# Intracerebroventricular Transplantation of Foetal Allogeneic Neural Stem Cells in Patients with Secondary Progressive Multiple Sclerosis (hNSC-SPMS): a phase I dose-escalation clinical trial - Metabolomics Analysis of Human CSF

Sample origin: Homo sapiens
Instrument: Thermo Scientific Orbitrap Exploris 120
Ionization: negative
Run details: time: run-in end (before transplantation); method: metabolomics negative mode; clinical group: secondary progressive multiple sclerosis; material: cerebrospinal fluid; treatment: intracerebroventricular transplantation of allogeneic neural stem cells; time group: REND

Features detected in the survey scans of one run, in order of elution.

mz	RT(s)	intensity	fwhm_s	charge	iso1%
725.0871	160	1.1e6	1	1	57
730.0851	160	8.9e4	5	-	-
375.2756	160	6.0e5	1	1	22
513.0876	160	5.0e5	1	1	36
752.1059	160	2.4e5	1	-	-
447.0820	160	1.1e5	2	-	-
477.1109	160	2.5e5	1	-	-
261.9846	160	9.1e4	11	-	-
84.9512	160	7.0e4	10	-	-
88.0040	161	2.8e5	2	-	-
236.0962	161	2.7e5	2	-	-
94.9808	161	2.2e5	3	-	-
149.0608	161	2.0e5	2	-	-
581.0501	161	1.9e5	1	-	-
753.1045	161	1.9e5	2	1	75
134.0472	161	1.4e5	3	-	-
171.1391	161	1.3e5	5	-	-
463.3278	161	1.2e5	1	-	-
792.0333	161	1.2e5	1	-	-
115.0401	161	1.1e5	5	-	-
825.1424	161	8.5e4	2	-	-
112.9993	161	8.1e4	2	-	-
239.0776	161	1.3e6	1	1	10
325.1844	161	8.6e5	19	1	25
255.2330	161	7.0e5	11	1	20
407.2656	161	6.3e5	1	1	15
468.2898	161	6.0e5	2	-	-
281.0703	161	5.8e5	2	-	-
358.1035	161	5.7e5	2	1	21
216.8538	161	5.7e5	22	-	-
521.1371	161	5.3e5	2	1	32
127.0013	161	5.1e5	1	-	-
315.0930	161	4.8e5	2	-	-
749.0768	161	2.6e5	1	1	32
445.2393	161	2.6e5	2	-	-
163.0401	161	2.6e5	2	-	-
408.9978	161	2.4e5	1	-	-
410.9955	161	2.2e5	1	-	-
611.3832	161	2.1e5	1	-	-
655.0683	161	1.9e5	3	-	-
171.1027	161	1.7e5	2	-	-
281.2486	161	1.7e5	2	-	-
277.0513	161	1.5e5	2	-	-
241.2174	161	1.4e5	2	-	-
240.0772	161	1.3e5	2	-	-
156.9123	161	1.3e5	3	-	-
282.0698	161	1.3e5	1	-	-
505.0517	161	1.2e5	2	-	-
157.1234	161	1.2e5	3	-	-
179.0350	161	1.1e5	3	-	-
298.1563	161	1.1e5	3	-	-
792.5754	161	1.0e5	2	-	-
279.1637	161	1.0e5	3	-	-
157.0870	161	9.6e4	4	-	-
143.0714	161	9.5e4	2	-	-
173.0455	161	9.0e4	2	-	-
174.8871	161	7.6e4	1	-	-
167.8367	161	6.1e4	3	-	-
367.2618	161	1.3e6	11	1	23
391.3060	161	1.2e6	11	1	26
374.1169	161	1.2e6	1	1	22
731.0666	161	1.2e6	2	1	54
227.2017	161	1.1e6	2	1	14
391.3149	161	8.5e5	11	-	-
818.5918	161	7.0e5	5	1	56
283.2643	161	5.3e5	3	1	25
417.3406	161	4.9e5	9	-	-
659.0271	161	4.9e5	1	1	61
221.1215	161	4.9e5	11	-	-
593.1770	161	4.4e5	1	-	-
785.0535	161	4.1e5	1	1	62
375.1137	161	3.9e5	2	-	-
103.0401	161	3.9e5	2	-	-
868.6074	161	3.7e5	2	1	34
317.0369	161	3.6e5	1	-	-
275.0545	161	3.2e5	1	-	-
129.0557	161	3.0e5	2	-	-
845.6105	161	3.0e5	3	-	-
161.9136	161	2.5e5	2	-	-
465.3075	161	2.5e5	2	-	-
128.0354	161	2.3e5	2	-	-
87.0088	161	2.3e5	19	-	-
469.2830	161	2.3e5	1	-	-
557.4970	161	2.2e5	2	-	-
119.9470	161	1.9e5	1	-	-
587.3392	161	1.9e5	2	-	-
121.0295	161	1.8e5	2	-	-
179.0561	161	1.8e5	2	-	-
595.1741	161	1.6e5	1	-	-
794.5470	161	1.5e5	5	-	-
830.5913	161	1.4e5	4	-	-
329.2885	161	1.4e5	2	-	-
159.0663	161	1.3e5	2	-	-
527.2536	161	1.3e5	2	-	-
93.0207	161	1.3e5	5	-	-
354.1049	161	1.2e5	1	-	-
173.0819	161	1.2e5	2	-	-
156.9909	161	1.1e5	1	-	-
383.1567	161	1.1e5	2	-	-
585.5286	161	1.1e5	2	-	-
136.9912	161	1.1e5	2	-	-
159.9425	161	1.0e5	4	-	-
509.2608	161	9.8e4	2	-	-
441.2632	161	9.7e4	3	-	-
215.0328	161	9.3e4	2	-	-
351.0696	161	8.8e4	2	-	-
454.2739	161	8.7e4	6	-	-
285.0652	161	8.2e4	2	-	-
432.0324	161	8.1e4	4	-	-
854.5918	161	7.7e4	2	-	-
221.0668	161	7.5e4	6	-	-
844.5637	161	7.3e4	4	-	-
89.0244	161	8.1e5	2	-	-
126.9050	161	6.7e5	6	-	-
339.1999	161	5.9e5	21	1	27
359.1015	161	5.2e5	2	-	-
391.1253	161	2.8e5	1	-	-
125.9003	161	2.0e5	6	-	-
201.9575	161	1.6e5	3	-	-
89.0421	161	1.6e5	2	-	-
100.9336	161	1.5e5	3	-	-
126.9359	161	1.1e5	7	-	-
66.0098	161	1.1e5	8	-	-
351.0522	161	9.3e4	8	-	-
129.0193	161	8.0e4	4	-	-
551.3622	161	6.7e4	4	-	-
431.0872	162	5.7e5	1	1	19
136.8632	162	4.3e5	11	-	-
165.0194	162	2.5e5	4	-	-
114.9493	162	1.9e5	3	-	-
587.1065	162	1.8e5	1	-	-
579.1249	162	1.2e5	4	-	-
282.9952	162	9.5e4	5	-	-
359.0474	162	8.8e4	3	-	-
669.1206	162	8.6e4	3	-	-
821.1166	162	1.2e6	2	1	82
857.0932	162	1.0e6	2	1	67
300.0256	162	9.1e5	1	1	9
389.0765	162	5.9e5	2	1	26
463.0592	162	4.0e5	2	-	-
315.0579	162	2.6e5	2	-	-
524.1117	162	2.2e5	2	-	-
589.0859	162	1.9e5	1	-	-
392.3176	162	1.4e5	4	-	-
298.0509	162	1.2e5	3	-	-
884.1125	162	1.2e5	2	1	70
648.1108	162	6.4e4	2	-	-
372.0648	162	1.0e6	1	-	-
373.0627	162	6.4e5	1	-	-
68.9958	162	3.5e5	12	-	-
167.0201	162	2.1e5	2	-	-
649.1065	162	9.9e4	2	-	-
597.0810	162	2.5e5	3	-	-
431.0326	162	2.3e5	5	-	-
649.0888	162	2.1e5	2	-	-
651.0861	162	1.6e5	1	-	-
635.0549	162	1.2e5	2	-	-
521.0828	163	1.0e6	2	1	38
789.0353	163	8.7e5	1	1	52
595.1019	163	2.5e5	1	1	48
133.9918	163	7.4e4	4	-	-
762.1322	163	7.4e4	1	-	-
582.0499	163	6.1e4	1	-	-
366.2685	163	5.5e5	12	-	-
525.2015	163	8.3e4	2	-	-
795.5507	163	7.3e4	4	-	-
147.9589	163	1.3e5	4	-	-
672.1490	163	1.1e5	4	-	-
805.5794	163	7.8e4	5	-	-
451.2912	163	6.5e4	3	-	-
141.0169	164	1.2e6	4	-	-
645.1304	164	4.2e5	5	-	-
377.2903	164	2.1e5	6	-	-
331.1588	164	1.7e5	1	-	-
536.3808	164	1.4e5	3	-	-
647.1094	164	1.1e5	2	-	-
303.2330	164	4.8e5	1	-	-
463.3278	164	4.5e5	1	1	29
351.2306	164	3.8e5	1	-	-
701.5941	164	3.2e5	1	1	29
323.1896	164	3.1e5	1	-	-
952.1251	164	3.0e5	4	1	82
361.2595	164	2.9e5	2	-	-
439.2833	164	1.8e5	1	-	-
522.1009	164	1.6e5	4	-	-
353.2277	164	1.5e5	1	-	-
807.1576	164	9.0e4	2	-	-
557.4971	164	1.2e6	1	1	37
309.2047	164	2.4e5	1	-	-
785.0538	164	2.0e5	2	1	73
449.3122	164	1.0e5	1	-	-
635.4741	164	8.2e4	1	-	-
443.1332	164	6.7e4	1	-	-
317.1066	164	7.9e4	2	-	-
93.0202	165	1.1e5	3	-	-
955.1220	165	1.1e5	7	-	-
749.0768	165	7.3e4	3	-	-
837.1860	165	2.8e5	7	1	40
226.0248	165	1.5e5	3	-	-
374.0446	165	8.6e4	2	-	-
752.1059	165	7.7e4	1	-	-
372.0647	165	1.1e6	2	1	9
896.1833	165	1.0e6	5	1	79
149.0096	165	8.4e5	4	-	-
373.0627	165	8.1e5	2	1	21
300.0256	165	6.6e5	1	-	-
301.0232	165	4.4e5	1	-	-
647.1275	165	3.0e5	5	1	46
609.1537	165	2.5e5	4	1	60
646.1309	165	2.3e5	4	-	-
725.0873	165	2.3e5	1	-	-
599.0603	165	2.2e5	1	1	55
727.0844	165	2.0e5	1	-	-
685.1149	165	1.8e5	2	1	52
797.1268	165	1.5e5	2	1	71
729.0862	165	1.2e5	2	1	47
74.9906	165	1.1e5	2	-	-
214.8593	165	7.1e4	4	-	-
792.5758	165	6.8e4	3	-	-
279.1637	165	6.6e4	4	-	-
951.1245	165	3.2e5	5	-	-
242.0560	165	2.7e5	4	-	-
660.0764	165	2.1e5	1	1	47
613.0755	165	1.7e5	2	1	50
739.1028	165	1.3e5	2	1	50
571.1113	165	1.2e5	3	-	-
241.0390	165	1.2e5	4	-	-
818.1778	165	1.0e5	4	-	-
825.1436	165	9.9e4	2	-	-
110.9758	165	8.6e4	2	-	-
956.1219	165	6.1e4	3	-	-
584.0785	166	1.3e6	1	1	35
523.0798	166	7.5e5	1	1	32
167.0377	166	6.3e5	4	-	-
561.0528	166	6.0e5	1	-	-
298.0464	166	4.7e5	2	-	-
166.0441	166	4.4e5	4	1	11
315.0578	166	2.3e5	2	-	-
637.0517	166	1.9e5	1	-	-
639.0189	166	1.3e5	1	-	-
150.0092	166	1.1e5	3	-	-
167.0201	166	1.1e5	2	-	-
222.1248	166	8.2e4	4	-	-
127.8974	166	6.6e4	4	-	-
903.5249	166	6.0e4	4	-	-
669.1204	166	1.3e5	2	-	-
74.9908	166	1.0e5	1	-	-
317.0724	166	7.2e4	3	-	-
151.0065	166	7.0e4	3	-	-
595.1017	166	7.1e5	1	1	57
451.0577	166	5.7e5	1	-	-
435.0454	166	4.5e5	1	-	-
241.0631	166	3.4e5	4	-	-
493.0692	166	2.9e5	1	-	-
819.1366	166	2.3e5	1	1	80
896.2058	166	2.1e5	2	-	-
891.2314	166	1.6e5	2	1	72
883.0817	166	1.1e5	2	-	-
917.0601	166	1.1e5	2	-	-
92.0217	166	1.0e5	3	-	-
225.0315	166	8.2e4	5	-	-
577.0844	167	1.3e6	1	1	29
655.0503	167	7.2e5	1	1	56
302.9849	167	6.5e5	1	-	-
529.0669	167	1.8e5	1	-	-
93.0207	167	1.1e5	1	-	-
243.0533	167	1.1e5	3	-	-
445.0843	167	1.2e6	4	-	-
711.0533	167	2.3e5	1	-	-
112.9880	167	2.6e5	12	-	-
551.1482	167	8.9e5	2	1	50
449.0981	167	5.0e5	2	-	-
317.0371	167	2.8e5	1	-	-
550.1274	168	9.4e5	1	-	-
449.0437	168	9.1e5	2	-	-
579.0525	168	7.7e5	2	1	59
549.1320	168	6.2e5	1	-	-
836.1883	168	5.8e5	2	-	-
905.2281	168	5.7e5	1	1	84
565.1636	168	4.4e5	2	-	-
451.0401	168	2.5e5	1	-	-
537.1325	168	2.3e5	2	-	-
727.6094	168	4.6e5	1	-	-
553.1444	168	3.5e5	2	-	-
897.1839	168	3.7e5	1	-	-
446.0844	169	4.6e5	3	-	-
136.8631	169	3.9e5	2	-	-
443.2420	169	6.6e5	3	1	31
283.2643	169	4.7e5	1	-	-
599.0607	169	3.0e5	1	1	44
333.1381	169	2.4e5	1	-	-
255.2330	169	9.6e5	2	1	22
587.3393	169	4.3e5	2	1	28
593.3734	169	3.8e5	2	1	39
819.5951	169	2.3e5	3	-	-
236.0963	169	1.5e5	2	-	-
128.0353	169	1.0e5	2	-	-
902.5215	169	9.0e4	2	-	-
372.2756	169	1.1e6	2	1	30
473.3852	169	4.5e5	2	-	-
613.5413	169	3.6e5	1	-	-
732.0668	169	3.5e5	2	-	-
701.5936	169	2.3e5	1	-	-
845.6114	169	2.1e5	2	-	-
611.3837	169	2.1e5	1	-	-
794.5473	169	2.0e5	2	-	-
954.1228	169	1.9e5	1	-	-
520.3933	169	1.7e5	2	-	-
469.2826	169	1.3e5	2	-	-
66.0098	169	1.2e5	2	-	-
239.0772	170	7.1e5	2	-	-
89.0244	170	4.4e5	4	-	-
65.0145	170	3.6e5	3	-	-
923.4000	170	2.7e5	2	-	-
833.3486	170	2.5e5	1	-	-
180.0336	170	2.2e5	2	-	-
512.3613	170	2.0e5	2	-	-
636.1281	170	1.9e5	2	-	-
441.2630	170	1.9e5	2	-	-
817.1573	170	1.8e5	2	1	78
387.0971	170	1.7e5	1	-	-
584.0784	170	1.4e5	2	-	-
129.0558	170	1.2e5	1	-	-
571.4941	170	1.1e5	1	-	-
279.2330	170	1.1e6	1	1	22
785.0538	170	9.2e5	1	1	40
609.5102	170	4.7e5	1	-	-
880.2145	170	4.5e5	5	-	-
221.1215	170	3.8e5	2	-	-
892.2317	170	3.8e5	1	1	43
391.3147	170	3.0e5	3	-	-
891.2308	170	2.7e5	2	-	-
617.4823	170	2.5e5	2	-	-
749.0766	170	1.9e5	1	1	62
536.3804	170	1.8e5	2	-	-
165.0194	170	1.5e5	2	-	-
734.0635	170	1.4e5	2	-	-
823.1144	170	1.2e5	2	-	-
615.0732	170	1.2e5	2	-	-
449.2944	170	9.9e4	2	-	-
367.2617	170	4.1e5	2	-	-
357.1046	170	1.9e5	2	-	-
799.1235	170	1.5e5	2	-	-
634.0938	170	1.4e5	1	-	-
101.0244	170	1.4e5	2	-	-
93.0195	171	5.5e5	2	-	-
248.0799	171	2.8e5	3	-	-
166.9937	171	1.7e5	2	-	-
92.0216	171	1.3e6	1	-	-
663.1046	171	2.8e5	4	-	-
665.1027	171	2.2e5	1	-	-
82.9541	171	1.6e5	3	-	-
225.0619	171	1.3e6	2	-	-
595.1020	171	4.3e5	4	-	-
929.1325	171	3.2e5	3	-	-
317.0723	172	1.3e6	2	-	-
359.0839	172	6.6e5	1	-	-
285.0652	172	6.5e5	2	-	-
80.9169	172	6.1e5	52	-	-
127.0013	172	6.0e5	1	-	-
74.9900	172	5.5e5	2	-	-
155.0018	172	5.0e5	4	-	-
859.0908	172	4.6e5	4	-	-
858.0931	172	4.4e5	3	-	-
299.0988	172	4.3e5	4	-	-
571.5123	172	4.2e5	2	-	-
431.0326	172	4.2e5	2	-	-
857.0932	172	4.2e5	3	-	-
93.0013	172	3.8e5	1	-	-
156.9447	172	3.7e5	7	-	-
136.8631	172	3.4e5	2	-	-
301.0233	172	3.3e5	3	-	-
537.0778	172	2.9e5	4	-	-
120.0316	172	2.9e5	4	-	-
423.0742	172	2.4e5	5	-	-
116.9725	172	2.1e5	2	-	-
315.0581	172	1.3e6	2	1	25
567.0882	172	1.3e6	1	1	45
241.0391	172	1.1e6	2	-	-
227.0221	172	6.8e5	2	-	-
225.0078	172	4.3e5	1	-	-
275.0544	172	3.6e5	4	-	-
135.9710	172	2.9e5	2	-	-
703.3406	172	8.8e5	1	1	58
511.1148	172	7.5e5	2	-	-
300.0258	172	5.2e5	2	-	-
844.6068	172	4.4e5	4	-	-
931.1310	172	4.0e5	2	1	75
453.2710	172	3.7e5	6	-	-
597.0808	172	3.6e5	4	-	-
431.0871	172	3.2e5	1	-	-
596.1020	172	2.9e5	2	-	-
671.1541	172	1.1e6	1	-	-
504.1217	172	1.0e6	2	1	42
611.1326	172	8.2e5	2	1	42
723.1077	172	4.7e5	2	1	43
673.1519	172	4.1e5	1	-	-
930.1334	172	4.0e5	2	-	-
136.8917	173	6.5e5	4	-	-
551.1477	173	6.4e5	2	-	-
